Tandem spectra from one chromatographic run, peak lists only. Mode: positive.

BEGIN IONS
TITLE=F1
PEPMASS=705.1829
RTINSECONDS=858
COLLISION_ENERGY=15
106.000 1
110.072 1
129.103 1
129.865 1
390.235 1
483.110 1
692.224 1
705.183 100
END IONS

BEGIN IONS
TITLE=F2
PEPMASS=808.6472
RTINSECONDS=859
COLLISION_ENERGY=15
110.072 100
129.104 86
130.049 32
337.057 56
556.472 30
681.666 27
689.203 28
731.729 29
757.963 35
758.303 31
END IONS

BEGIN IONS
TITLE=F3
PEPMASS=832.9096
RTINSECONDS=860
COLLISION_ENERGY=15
110.073 41
129.103 76
207.032 39
281.047 58
281.054 38
355.067 100
356.073 47
800.335 41
826.156 37
829.503 41
END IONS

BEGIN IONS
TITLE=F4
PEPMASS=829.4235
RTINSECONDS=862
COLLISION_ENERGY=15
129.103 91
281.048 75
281.054 87
341.014 69
355.069 100
773.363 78
781.425 76
823.847 80
826.399 70
827.111 66
END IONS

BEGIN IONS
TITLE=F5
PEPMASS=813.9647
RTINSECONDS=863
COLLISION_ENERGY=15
110.072 100
120.080 66
120.084 51
129.103 60
703.397 50
740.346 71
775.593 50
786.778 48
789.638 54
791.415 57
END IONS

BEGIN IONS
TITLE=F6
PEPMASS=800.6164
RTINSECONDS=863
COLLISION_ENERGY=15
110.071 100
127.086 51
129.101 52
130.052 52
193.769 56
754.909 44
776.868 46
779.804 47
796.773 43
798.556 46
END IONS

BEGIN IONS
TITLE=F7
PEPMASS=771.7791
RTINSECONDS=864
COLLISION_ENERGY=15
110.072 67
129.102 100
130.049 43
181.101 38
385.025 39
550.129 37
711.518 38
748.508 67
751.277 34
771.785 35
END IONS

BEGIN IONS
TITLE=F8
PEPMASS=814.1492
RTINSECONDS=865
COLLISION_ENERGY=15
110.072 100
120.081 64
122.126 97
129.103 92
140.848 76
758.506 61
786.843 55
799.292 74
804.087 93
805.860 53
END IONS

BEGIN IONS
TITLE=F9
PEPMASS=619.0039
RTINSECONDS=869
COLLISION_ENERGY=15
110.073 70
129.103 100
157.111 48
175.117 44
197.127 42
203.104 48
456.755 47
561.939 54
576.796 63
613.331 48
END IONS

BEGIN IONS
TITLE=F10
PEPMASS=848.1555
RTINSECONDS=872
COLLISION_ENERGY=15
110.072 80
129.103 100
195.115 41
690.634 46
716.041 40
753.220 39
787.785 41
806.178 38
835.427 52
845.664 34
END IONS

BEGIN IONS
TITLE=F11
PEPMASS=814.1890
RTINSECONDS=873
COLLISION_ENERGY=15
120.081 60
130.050 48
598.364 48
681.701 47
689.962 69
764.675 53
765.423 100
797.711 46
803.732 50
805.805 65
END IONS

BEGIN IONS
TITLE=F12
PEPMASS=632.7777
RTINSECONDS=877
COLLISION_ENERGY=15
110.075 57
362.049 39
377.058 54
506.098 100
573.663 39
597.879 46
616.854 44
624.267 54
627.301 46
632.773 69
END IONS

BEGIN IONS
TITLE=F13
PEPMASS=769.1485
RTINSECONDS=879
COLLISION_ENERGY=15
100.064 42
110.072 85
114.879 43
129.103 100
135.039 34
144.948 74
150.061 49
712.119 37
762.033 35
765.125 88
END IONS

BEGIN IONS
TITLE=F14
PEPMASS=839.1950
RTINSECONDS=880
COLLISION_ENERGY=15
110.071 91
129.101 64
367.876 100
766.220 47
825.156 50
828.439 47
832.641 44
834.849 51
835.144 54
837.233 48
END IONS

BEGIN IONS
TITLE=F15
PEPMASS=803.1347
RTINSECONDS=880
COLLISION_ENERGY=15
120.083 76
129.103 100
136.076 88
722.230 60
724.375 66
732.434 72
756.582 58
771.698 72
779.603 90
787.720 98
END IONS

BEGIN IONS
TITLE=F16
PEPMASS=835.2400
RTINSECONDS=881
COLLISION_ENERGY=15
110.072 78
120.081 58
129.103 100
281.049 69
355.069 52
356.072 57
771.789 50
804.609 55
811.242 50
833.404 52
END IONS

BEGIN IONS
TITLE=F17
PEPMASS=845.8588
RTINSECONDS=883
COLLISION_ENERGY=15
110.073 64
129.102 67
685.991 39
802.932 41
803.197 38
803.468 56
814.667 45
814.769 42
845.851 46
845.870 100
END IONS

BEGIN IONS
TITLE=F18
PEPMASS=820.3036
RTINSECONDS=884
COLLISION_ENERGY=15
110.073 33
129.104 100
136.079 29
793.728 29
804.132 48
809.773 36
810.831 33
815.676 30
817.173 30
818.636 35
END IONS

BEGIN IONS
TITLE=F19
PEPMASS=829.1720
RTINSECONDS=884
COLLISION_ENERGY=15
110.070 78
126.056 56
129.102 100
130.049 51
355.069 84
771.201 55
772.796 72
775.091 51
808.070 57
813.568 53
END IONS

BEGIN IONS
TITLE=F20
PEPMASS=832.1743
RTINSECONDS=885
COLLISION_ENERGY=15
129.104 42
207.030 34
221.083 28
221.089 36
266.996 28
281.048 100
355.065 72
355.075 51
816.417 27
826.094 30
END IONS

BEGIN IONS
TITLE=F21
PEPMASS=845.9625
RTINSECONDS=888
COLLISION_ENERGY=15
120.083 88
129.103 86
135.909 98
356.435 75
742.552 99
804.525 77
826.139 77
826.862 93
842.858 98
843.555 100
END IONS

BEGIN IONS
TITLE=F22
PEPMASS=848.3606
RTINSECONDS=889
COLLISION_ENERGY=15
110.073 26
129.102 46
509.148 54
527.147 31
527.160 42
689.214 43
791.242 93
842.872 36
844.279 25
848.359 100
END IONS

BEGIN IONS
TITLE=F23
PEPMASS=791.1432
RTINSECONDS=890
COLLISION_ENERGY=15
110.071 43
120.080 60
129.103 56
529.320 46
694.070 43
708.458 100
765.051 47
767.649 46
769.611 49
778.404 43
END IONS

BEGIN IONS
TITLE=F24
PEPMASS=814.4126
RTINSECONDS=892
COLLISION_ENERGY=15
110.072 66
120.083 70
129.102 100
136.075 48
686.359 45
768.806 60
802.408 45
802.515 50
810.515 41
814.418 50
END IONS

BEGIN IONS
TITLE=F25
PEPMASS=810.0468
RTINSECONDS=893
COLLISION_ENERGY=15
129.104 100
630.363 63
661.629 49
709.047 55
762.456 54
767.501 55
806.430 52
807.241 81
807.500 85
808.405 95
END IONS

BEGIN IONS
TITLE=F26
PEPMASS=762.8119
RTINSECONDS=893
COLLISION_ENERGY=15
110.072 65
129.104 81
130.050 56
272.152 49
550.372 53
715.166 52
726.218 48
734.363 49
735.500 100
746.518 87
END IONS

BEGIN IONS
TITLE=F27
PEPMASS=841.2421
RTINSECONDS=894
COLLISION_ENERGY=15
110.073 57
129.103 100
789.815 55
793.931 39
801.770 35
807.705 54
825.618 49
829.811 37
831.424 35
838.945 38
END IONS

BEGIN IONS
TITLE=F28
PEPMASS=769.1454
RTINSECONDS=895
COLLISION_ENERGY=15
129.101 47
132.951 43
134.950 69
337.178 57
637.626 45
717.434 47
731.179 100
751.284 62
754.347 54
759.670 59
END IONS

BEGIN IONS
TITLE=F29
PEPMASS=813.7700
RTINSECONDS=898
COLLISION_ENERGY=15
129.105 100
634.757 24
714.392 24
773.546 26
785.750 26
788.387 24
788.407 26
803.072 49
807.070 29
810.082 26
END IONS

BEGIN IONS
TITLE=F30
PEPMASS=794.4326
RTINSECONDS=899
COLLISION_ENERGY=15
226.123 25
747.390 18
748.889 19
773.772 27
774.999 17
777.051 19
780.594 23
781.559 29
785.261 20
794.422 100
END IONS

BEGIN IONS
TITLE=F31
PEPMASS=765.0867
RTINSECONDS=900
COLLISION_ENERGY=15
110.073 17
120.082 26
129.104 36
152.128 20
177.005 41
212.842 18
315.389 20
404.903 28
712.503 16
765.085 100
END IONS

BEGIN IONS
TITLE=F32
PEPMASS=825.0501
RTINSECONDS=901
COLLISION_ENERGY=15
120.081 62
129.104 80
136.076 46
145.048 89
162.073 100
182.139 55
217.176 71
782.650 52
803.177 44
810.808 99
END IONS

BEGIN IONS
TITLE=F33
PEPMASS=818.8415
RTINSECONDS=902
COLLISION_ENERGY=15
120.081 100
770.717 66
773.516 73
783.240 83
787.399 73
806.823 82
807.157 65
815.623 70
816.131 95
816.927 77
END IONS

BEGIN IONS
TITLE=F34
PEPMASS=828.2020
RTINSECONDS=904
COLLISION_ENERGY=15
110.072 95
120.081 94
129.103 98
136.076 83
761.864 82
764.935 67
801.568 75
816.774 68
818.102 87
825.524 100
END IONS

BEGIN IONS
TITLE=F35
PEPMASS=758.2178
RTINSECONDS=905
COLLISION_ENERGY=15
147.067 25
207.032 26
221.084 34
281.051 100
282.052 31
326.964 12
341.018 55
355.072 14
415.036 17
429.085 16
END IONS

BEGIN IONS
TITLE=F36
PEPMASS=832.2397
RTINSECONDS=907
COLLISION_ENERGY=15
147.064 16
207.033 19
221.086 35
267.001 31
281.051 68
282.052 17
341.017 41
355.070 100
356.070 31
357.066 15
END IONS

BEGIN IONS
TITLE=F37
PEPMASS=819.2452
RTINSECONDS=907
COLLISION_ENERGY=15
120.082 40
129.103 100
136.075 50
201.124 37
226.122 39
673.527 35
740.213 57
797.236 34
807.836 44
810.092 35
END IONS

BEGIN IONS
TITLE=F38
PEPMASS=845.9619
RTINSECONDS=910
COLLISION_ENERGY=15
120.080 68
129.103 71
365.092 72
774.534 64
803.056 64
803.438 64
831.583 93
834.686 64
844.171 100
845.953 85
END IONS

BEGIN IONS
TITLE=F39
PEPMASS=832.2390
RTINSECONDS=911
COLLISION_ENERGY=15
147.066 23
207.033 23
221.084 51
267.000 41
281.051 90
282.052 22
341.018 27
355.069 100
356.071 45
357.067 18
END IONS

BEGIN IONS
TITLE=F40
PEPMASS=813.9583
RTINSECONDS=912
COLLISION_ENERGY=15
129.102 100
226.120 74
283.831 53
478.906 61
485.985 48
644.353 51
686.368 46
686.572 79
799.219 45
799.336 77
END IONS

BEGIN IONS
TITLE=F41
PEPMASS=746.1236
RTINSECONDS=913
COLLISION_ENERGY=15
120.083 100
129.105 100
209.092 45
624.744 53
626.836 50
644.851 61
686.184 55
686.389 49
686.580 87
720.792 53
END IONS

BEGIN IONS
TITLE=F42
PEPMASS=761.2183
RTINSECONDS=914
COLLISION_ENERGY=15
147.066 53
207.033 27
221.084 47
281.050 100
282.051 78
283.043 40
283.051 63
341.020 36
343.015 33
505.100 24
END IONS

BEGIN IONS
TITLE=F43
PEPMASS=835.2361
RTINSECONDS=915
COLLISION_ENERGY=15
147.067 37
221.085 70
267.000 52
281.050 94
282.051 53
283.047 48
355.069 100
356.071 78
357.063 36
357.071 54
END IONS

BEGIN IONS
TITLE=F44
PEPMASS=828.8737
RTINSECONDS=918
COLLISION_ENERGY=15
147.067 13
207.032 15
221.085 38
266.999 28
281.052 54
341.017 20
355.069 100
415.034 13
429.091 14
503.107 7
END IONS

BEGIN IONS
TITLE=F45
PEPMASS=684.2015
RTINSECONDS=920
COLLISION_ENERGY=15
147.066 21
207.033 31
221.084 38
266.997 23
281.051 21
324.985 19
341.017 100
342.017 31
355.069 32
429.088 44
END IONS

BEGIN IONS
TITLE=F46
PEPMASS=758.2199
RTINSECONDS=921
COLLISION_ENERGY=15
147.067 28
207.033 19
221.084 30
281.051 100
282.052 24
283.049 14
326.965 14
341.018 49
355.070 15
415.037 13
END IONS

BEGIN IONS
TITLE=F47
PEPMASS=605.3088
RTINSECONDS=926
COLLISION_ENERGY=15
120.081 81
170.048 27
286.170 46
425.047 29
495.278 28
562.279 28
596.800 86
597.291 27
605.302 100
605.314 81
END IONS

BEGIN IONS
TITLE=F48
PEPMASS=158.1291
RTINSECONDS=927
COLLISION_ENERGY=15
157.079 38
158.093 100
END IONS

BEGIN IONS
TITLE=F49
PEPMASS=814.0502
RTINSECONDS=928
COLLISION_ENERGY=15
129.101 77
160.803 77
184.073 64
281.050 80
351.215 72
355.071 64
484.784 65
489.045 99
740.475 75
784.184 100
END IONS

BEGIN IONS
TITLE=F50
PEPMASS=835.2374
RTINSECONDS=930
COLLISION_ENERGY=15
147.065 35
221.085 53
223.082 30
267.000 36
281.051 74
283.049 40
355.069 100
356.073 37
357.063 34
357.071 45
END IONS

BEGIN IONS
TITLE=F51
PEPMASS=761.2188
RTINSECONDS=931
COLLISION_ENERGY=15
113.109 54
147.067 34
221.085 28
281.051 100
282.047 36
282.054 33
283.051 36
342.018 31
343.017 55
344.011 18
END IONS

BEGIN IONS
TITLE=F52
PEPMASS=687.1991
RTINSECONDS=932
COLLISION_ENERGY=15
151.865 82
207.032 64
209.030 72
221.085 84
341.020 84
342.014 46
342.022 59
343.017 100
402.983 52
431.085 71
END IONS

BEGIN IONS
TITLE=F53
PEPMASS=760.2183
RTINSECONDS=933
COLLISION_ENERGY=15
147.066 42
207.033 33
221.084 36
281.051 100
282.052 54
283.049 49
341.019 56
342.018 28
343.019 18
355.072 14
END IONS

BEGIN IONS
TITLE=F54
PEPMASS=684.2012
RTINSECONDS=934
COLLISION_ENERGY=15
147.066 22
207.033 39
221.084 40
267.000 32
281.051 22
341.018 100
342.019 31
355.072 25
429.084 25
429.094 22
END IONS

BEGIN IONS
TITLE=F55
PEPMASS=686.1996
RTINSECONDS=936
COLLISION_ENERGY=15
147.066 41
207.034 32
221.084 46
341.017 100
342.019 74
343.016 64
355.069 42
429.090 41
430.086 50
431.088 40
END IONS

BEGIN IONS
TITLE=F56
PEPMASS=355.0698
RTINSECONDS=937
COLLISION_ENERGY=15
222.937 26
250.968 100
251.967 14
266.998 95
267.996 16
268.989 14
268.998 29
314.925 15
324.988 23
326.963 13
END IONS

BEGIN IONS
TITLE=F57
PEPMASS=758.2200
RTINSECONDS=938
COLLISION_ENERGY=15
147.066 23
207.032 21
221.085 28
281.051 100
282.052 28
283.049 17
326.967 15
341.018 44
355.069 20
415.036 17
END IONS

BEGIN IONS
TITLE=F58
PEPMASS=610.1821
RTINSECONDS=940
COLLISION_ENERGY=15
147.066 26
221.083 28
266.998 81
267.998 18
268.997 22
281.051 60
355.069 100
356.071 31
357.066 19
400.981 17
END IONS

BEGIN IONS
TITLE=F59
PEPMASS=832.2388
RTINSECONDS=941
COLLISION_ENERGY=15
147.067 18
207.033 21
221.085 48
266.999 41
281.051 79
282.052 20
341.017 28
355.069 100
356.070 26
357.068 15
END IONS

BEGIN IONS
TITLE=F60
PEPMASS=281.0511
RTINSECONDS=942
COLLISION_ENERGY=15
188.205 43
191.001 34
205.013 19
248.988 100
248.997 26
249.991 35
250.968 24
250.983 22
265.020 41
281.049 55
END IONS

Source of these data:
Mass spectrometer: Waters SYNAPT G2-S
